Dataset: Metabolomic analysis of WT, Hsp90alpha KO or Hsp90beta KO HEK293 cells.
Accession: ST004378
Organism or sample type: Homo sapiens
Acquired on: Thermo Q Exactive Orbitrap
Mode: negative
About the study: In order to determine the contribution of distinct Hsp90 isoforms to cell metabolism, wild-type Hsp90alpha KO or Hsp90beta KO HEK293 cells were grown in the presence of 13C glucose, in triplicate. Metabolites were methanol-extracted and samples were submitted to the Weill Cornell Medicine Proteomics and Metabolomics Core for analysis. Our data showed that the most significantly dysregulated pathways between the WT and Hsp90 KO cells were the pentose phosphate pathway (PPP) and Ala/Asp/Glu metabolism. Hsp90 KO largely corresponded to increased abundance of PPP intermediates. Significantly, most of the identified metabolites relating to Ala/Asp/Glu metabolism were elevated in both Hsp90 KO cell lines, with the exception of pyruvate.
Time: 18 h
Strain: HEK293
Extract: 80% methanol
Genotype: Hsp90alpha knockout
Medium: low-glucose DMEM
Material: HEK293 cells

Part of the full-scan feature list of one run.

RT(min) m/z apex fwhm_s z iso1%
10.76 267.072 1.6e5 11 - -
10.76 112.040 1.5e5 44 - -
10.76 335.096 9.8e4 11 - -
10.76 377.113 8.6e4 8 - -
10.76 169.062 7.8e4 14 - -
10.76 150.887 7.0e4 21 - -
10.76 179.035 6.8e4 43 - -
10.76 157.025 6.6e4 31 - -
10.76 157.062 6.5e4 21 - -
10.76 226.002 6.5e4 15 - -
10.76 135.895 6.0e4 18 - -
10.76 365.073 5.9e4 5 - -
10.76 184.062 5.6e4 25 - -
10.76 507.082 5.2e4 6 - -
10.78 305.063 1.7e5 11 - -
10.78 150.023 1.0e5 10 - -
10.78 382.122 1.0e5 8 - -
10.78 91.031 9.4e4 6 - -
10.78 213.936 7.4e4 7 - -
10.78 278.090 5.2e4 7 - -
10.78 166.051 4.4e4 27 - -
10.80 307.073 3.9e5 6 - -
10.80 152.030 3.6e5 8 - -
10.80 275.082 1.8e5 10 - -
10.80 389.126 1.7e5 20 - -
10.80 845.187 1.2e5 7 - -
10.80 248.044 1.2e5 8 - -
10.80 175.086 6.6e4 8 - -
10.80 100.040 4.0e4 12 - -
10.82 179.067 3.0e5 13 - -
10.82 277.071 2.9e5 8 - -
10.82 198.108 2.7e5 9 - -
10.82 78.959 2.3e5 6 - -
10.82 275.994 1.8e5 7 - -
10.82 159.066 1.7e5 52 - -
10.82 217.083 1.5e5 17 - -
10.82 203.056 1.2e5 18 - -
10.82 321.140 9.1e4 17 - -
10.82 309.109 7.9e4 11 - -
10.82 282.078 7.5e4 6 - -
10.82 138.031 7.0e4 26 - -
10.82 99.045 6.2e4 28 - -
10.82 152.047 5.5e4 39 - -
10.82 284.267 5.3e4 27 - -
10.82 244.985 4.9e4 14 - -
10.84 459.060 2.6e5 8 - -
10.84 266.088 2.1e5 17 - -
10.84 461.057 1.6e5 11 - -
10.84 642.132 1.4e5 9 - -
10.84 202.072 1.1e5 13 - -
10.84 279.068 9.0e4 7 - -
10.84 275.089 8.0e4 14 - -
10.84 126.936 6.2e4 17 - -
10.84 213.026 5.1e4 6 - -
10.84 180.030 4.9e4 23 - -
10.86 271.105 7.2e4 11 - -
10.86 291.077 6.5e4 12 - -
10.86 249.055 6.2e4 11 - -
10.86 150.020 5.2e4 12 - -
10.86 171.077 5.1e4 25 - -
10.86 150.056 5.1e4 11 - -
10.88 250.103 2.2e5 16 - -
10.88 664.120 1.8e5 30 - -
10.88 171.020 1.2e5 25 - -
10.88 192.018 1.2e5 9 - -
10.88 91.031 1.0e5 12 - -
10.88 350.069 8.3e4 12 - -
10.88 198.061 7.0e4 6 - -
10.88 220.887 6.1e4 31 - -
10.88 242.114 5.7e4 6 - -
10.88 164.035 5.6e4 19 - -
10.88 149.024 5.3e4 21 - -
10.88 182.046 4.8e4 14 - -
10.88 139.999 4.8e4 6 - -
10.88 187.061 4.5e4 19 - -
10.88 807.218 4.1e4 12 - -
10.90 312.823 2.8e5 44 - -
10.90 200.068 1.7e5 15 - -
10.90 275.118 1.0e5 8 - -
10.90 461.140 9.8e4 8 - -
10.90 769.243 7.6e4 8 - -
10.90 260.125 7.2e4 7 - -
10.90 258.006 7.0e4 9 - -
10.90 118.970 6.8e4 11 - -
10.90 94.030 6.7e4 26 - -
10.90 241.217 6.0e4 28 - -
10.90 153.959 5.2e4 9 - -
10.90 141.092 5.1e4 7 - -
10.90 211.134 4.9e4 16 - -
10.90 245.078 4.4e4 11 - -
10.92 168.035 4.4e5 9 - -
10.92 168.031 1.3e5 12 - -
10.92 222.037 1.2e5 9 - -
10.92 70.470 1.2e5 11 - -
10.92 245.054 7.4e4 13 - -
10.92 184.152 6.4e4 6 - -
10.92 332.352 6.1e4 6 - -
10.92 168.100 5.9e4 9 - -
10.92 126.056 5.6e4 21 - -
10.92 162.056 5.2e4 16 - -
10.93 169.040 2.2e5 14 - -
10.93 986.301 1.7e5 11 - -
10.93 168.033 1.6e5 16 - -
10.93 624.144 1.1e5 11 - -
10.93 150.002 8.6e4 30 - -
10.93 988.297 7.4e4 9 - -
10.93 242.177 7.3e4 13 - -
10.93 230.068 6.8e4 11 - -
10.93 194.989 5.5e4 14 - -
10.93 139.040 5.3e4 22 - -
10.95 803.225 3.9e5 12 1 21
10.95 243.077 3.3e5 12 - -
10.95 767.247 2.2e5 11 1 30
10.95 287.101 2.2e5 11 - -
10.95 529.122 1.7e5 12 - -
10.95 219.033 1.7e5 12 - -
10.95 146.025 1.7e5 50 - -
10.95 441.072 1.4e5 12 - -
10.95 164.047 1.3e5 21 - -
10.95 136.040 1.2e5 31 - -
10.95 349.066 1.1e5 18 - -
10.95 182.059 1.1e5 11 - -
10.95 178.062 7.3e4 21 - -
10.95 163.015 6.2e4 9 - -
10.95 101.741 6.1e4 5 - -
10.97 256.009 3.9e5 14 - -
10.97 257.091 2.5e5 14 - -
10.97 280.036 1.2e5 15 - -
10.97 220.021 9.9e4 11 - -
10.97 193.026 7.9e4 19 - -
10.97 145.087 7.7e4 24 - -
10.97 221.030 6.5e4 13 - -
10.99 171.103 2.1e5 417 - -
10.99 156.912 1.4e5 28 - -
10.99 608.214 1.3e5 7 - -
10.99 104.133 1.0e5 5 - -
10.99 140.868 8.0e4 6 - -
10.99 109.977 7.9e4 9 - -
10.99 95.961 7.7e4 14 - -
10.99 411.130 7.5e4 8 - -
10.99 117.075 7.0e4 18 - -
10.99 324.084 6.8e4 8 - -
10.99 296.052 3.6e4 11 - -
10.99 346.045 3.5e4 11 - -
11.01 337.094 2.8e5 11 - -
11.01 891.270 2.6e5 11 - -
11.01 122.025 2.2e5 56 - -
11.01 130.042 2.0e5 15 - -
11.01 148.052 1.7e5 16 - -
11.01 404.102 1.6e5 9 - -
11.01 156.066 1.5e5 49 - -
11.01 116.973 1.5e5 44 - -
11.01 129.031 1.2e5 32 - -
11.01 893.268 1.2e5 12 - -
11.01 509.810 7.7e4 5 - -
11.01 855.293 7.3e4 9 - -
11.03 708.195 3.9e5 12 1 31
11.03 151.051 1.2e5 36 - -
11.03 97.168 1.0e5 7 - -
11.03 121.039 8.1e4 31 - -
11.03 203.913 7.8e4 8 - -
11.03 134.025 7.3e4 24 - -
11.03 190.004 4.4e4 11 - -
11.03 72.102 4.4e4 5 - -
11.03 259.036 4.3e4 9 - -
11.03 81.359 4.1e4 5 - -
11.05 672.215 2.7e5 9 1 28
11.05 306.105 2.1e5 13 - -
11.05 342.053 1.6e5 11 - -
11.05 143.046 1.4e5 16 - -
11.05 84.852 9.1e4 7 - -
11.05 91.031 8.1e4 8 - -
11.05 212.075 7.7e4 33 - -
11.05 87.055 4.7e4 8 - -
11.05 79.704 4.1e4 11 - -
11.07 525.119 4.5e5 11 1 11
11.07 143.071 3.1e5 425 - -
11.07 131.448 1.5e5 6 - -
11.07 334.126 1.3e5 15 - -
11.07 99.818 1.0e5 5 - -
11.07 155.825 8.4e4 5 - -
11.07 344.050 7.4e4 8 - -
11.07 156.991 3.4e4 8 - -
11.09 288.066 3.3e5 15 - -
11.09 87.011 1.9e5 7 - -
11.09 300.087 1.6e5 9 - -
11.09 399.261 1.5e5 7 - -
11.09 254.078 1.4e5 8 - -
11.09 151.061 1.3e5 39 - -
11.09 331.072 1.3e5 18 - -
11.09 112.373 1.1e5 7 - -
11.09 142.020 9.3e4 14 - -
11.09 723.565 9.1e4 7 - -
11.09 116.043 8.9e4 11 - -
11.09 177.034 8.6e4 11 - -
11.09 224.067 6.5e4 14 - -
11.09 354.053 4.9e4 5 - -
11.09 461.111 4.7e4 8 - -
11.11 979.318 4.3e5 9 1 30
11.11 149.056 2.9e5 5 - -
